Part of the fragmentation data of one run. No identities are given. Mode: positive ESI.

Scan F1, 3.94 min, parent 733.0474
idx	Product m/z	RelativeIntensity
1	622.027	1.000
2	644.012	0.475
3	131.001	0.444
4	149.011	0.275
5	377.012	0.272
6	623.044	0.157
7	602.017	0.147
8	645.016	0.132
9	115.036	0.129

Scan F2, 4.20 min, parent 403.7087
idx	Product m/z	RelativeIntensity
1	120.081	1.000
2	219.148	0.452
3	245.114	0.344
4	247.144	0.292
5	217.134	0.178
6	141.100	0.171
7	169.095	0.126
8	300.167	0.102
9	121.084	0.087
10	148.061	0.087
11	103.053	0.081
12	220.152	0.077
13	222.131	0.058
14	70.067	0.054
15	288.172	0.050
16	318.182	0.049
17	227.104	0.042
18	131.001	0.040

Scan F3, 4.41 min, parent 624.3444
idx	Product m/z	RelativeIntensity
1	622.029	1.000
2	540.006	0.110
3	477.989	0.041
4	558.016	0.040
5	475.994	0.023
6	393.969	0.022
7	455.988	0.020
8	413.976	0.016
9	415.972	0.016
10	541.008	0.014

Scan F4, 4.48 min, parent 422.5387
idx	Product m/z	RelativeIntensity
1	131.002	1.000
2	149.013	0.570
3	98.974	0.200
4	112.992	0.193

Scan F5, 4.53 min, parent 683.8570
idx	Product m/z	RelativeIntensity
1	219.149	1.000
2	120.081	0.788
3	247.144	0.663
4	227.103	0.419
5	326.172	0.390
6	245.129	0.333
7	217.133	0.314
8	525.268	0.283
9	480.249	0.273
10	318.181	0.254
11	525.769	0.231
12	560.785	0.205
13	220.153	0.193
14	129.101	0.192
15	186.123	0.172
16	333.180	0.161
17	403.211	0.161
18	169.099	0.138

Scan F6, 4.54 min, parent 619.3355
idx	Product m/z	RelativeIntensity
1	540.006	1.000
2	477.988	0.397
3	558.017	0.342
4	475.993	0.249
5	393.971	0.199
6	455.988	0.175
7	413.978	0.141
8	415.971	0.135
9	331.955	0.109
10	541.010	0.093
11	219.149	0.074
12	289.944	0.061
13	351.960	0.061
14	120.080	0.060
15	457.982	0.055
16	227.102	0.044
17	395.966	0.041
18	329.958	0.041

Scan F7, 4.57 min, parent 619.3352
idx	Product m/z	RelativeIntensity
1	540.006	1.000
2	477.989	0.411
3	558.016	0.361
4	475.993	0.231
5	393.971	0.214
6	455.988	0.179
7	413.978	0.145
8	415.971	0.110
9	331.953	0.090
10	351.960	0.084
11	541.008	0.080
12	457.981	0.063
13	289.943	0.046
14	395.963	0.044
15	353.957	0.038
16	291.938	0.037
17	559.018	0.037
18	269.937	0.033

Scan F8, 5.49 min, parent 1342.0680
idx	Product m/z	RelativeIntensity
1	354.178	1.000
2	226.117	0.722
3	475.223	0.398
4	583.322	0.274
5	598.299	0.234
6	579.285	0.229
7	257.124	0.210
8	243.146	0.205
9	198.122	0.184
10	227.103	0.177
11	355.180	0.165
12	337.150	0.149
13	951.466	0.149
14	476.229	0.147
15	326.174	0.146
16	451.228	0.131
17	1032.604	0.129
18	1057.536	0.125

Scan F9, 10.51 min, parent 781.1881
idx	Product m/z	RelativeIntensity
1	781.187	1.000
2	184.075	0.163
3	355.072	0.072
4	357.069	0.058
5	356.073	0.056
6	223.059	0.040
7	300.059	0.039

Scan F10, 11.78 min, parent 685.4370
idx	Product m/z	RelativeIntensity
1	685.437	1.000

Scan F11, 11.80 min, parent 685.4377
idx	Product m/z	RelativeIntensity
1	685.437	1.000
2	670.764	0.010

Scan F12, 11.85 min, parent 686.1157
idx	Product m/z	RelativeIntensity
1	686.117	1.000
2	671.117	0.191
3	684.456	0.074

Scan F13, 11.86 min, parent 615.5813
idx	Product m/z	RelativeIntensity
1	615.579	1.000
2	615.488	0.034

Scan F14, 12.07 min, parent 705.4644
idx	Product m/z	RelativeIntensity
1	705.465	1.000
2	690.126	0.147
3	452.288	0.078

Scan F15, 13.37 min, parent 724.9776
idx	Product m/z	RelativeIntensity
1	701.961	1.000
2	703.960	0.459
3	711.956	0.206
4	702.963	0.171
5	681.954	0.113
6	582.019	0.085
7	713.950	0.063
8	602.022	0.061
9	712.953	0.051
10	724.986	0.044
11	637.954	0.039
12	683.958	0.038
13	704.969	0.035
14	682.954	0.031
15	639.946	0.026
16	246.861	0.022
17	714.943	0.019
18	248.900	0.016

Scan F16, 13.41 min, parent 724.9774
idx	Product m/z	RelativeIntensity
1	701.961	1.000
2	703.959	0.455
3	711.955	0.278
4	702.965	0.153
5	681.960	0.144
6	724.983	0.087
7	582.014	0.073
8	683.952	0.066
9	713.952	0.066
10	602.018	0.061
11	704.967	0.057
12	712.958	0.033
13	622.031	0.028
14	637.950	0.027
15	661.945	0.025
16	682.949	0.024
17	603.025	0.023
18	684.962	0.019

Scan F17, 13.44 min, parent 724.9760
idx	Product m/z	RelativeIntensity
1	701.961	1.000
2	703.956	0.412
3	711.957	0.206
4	702.963	0.166
5	681.962	0.098
6	713.955	0.097
7	724.981	0.070
8	704.966	0.063
9	683.953	0.059
10	602.026	0.053
11	582.021	0.052
12	712.956	0.041
13	637.948	0.034
14	622.029	0.033
15	663.949	0.025
16	561.996	0.019
17	639.950	0.018

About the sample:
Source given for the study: food metagenome
Acquired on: maXis
Study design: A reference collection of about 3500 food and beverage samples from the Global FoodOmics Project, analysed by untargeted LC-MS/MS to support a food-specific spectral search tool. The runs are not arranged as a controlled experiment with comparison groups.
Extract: ethanol
Material: food and beverage
Method: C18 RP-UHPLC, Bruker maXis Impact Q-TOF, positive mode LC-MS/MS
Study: Global Foodomics dataset 3500
Keywords: food
MassIVE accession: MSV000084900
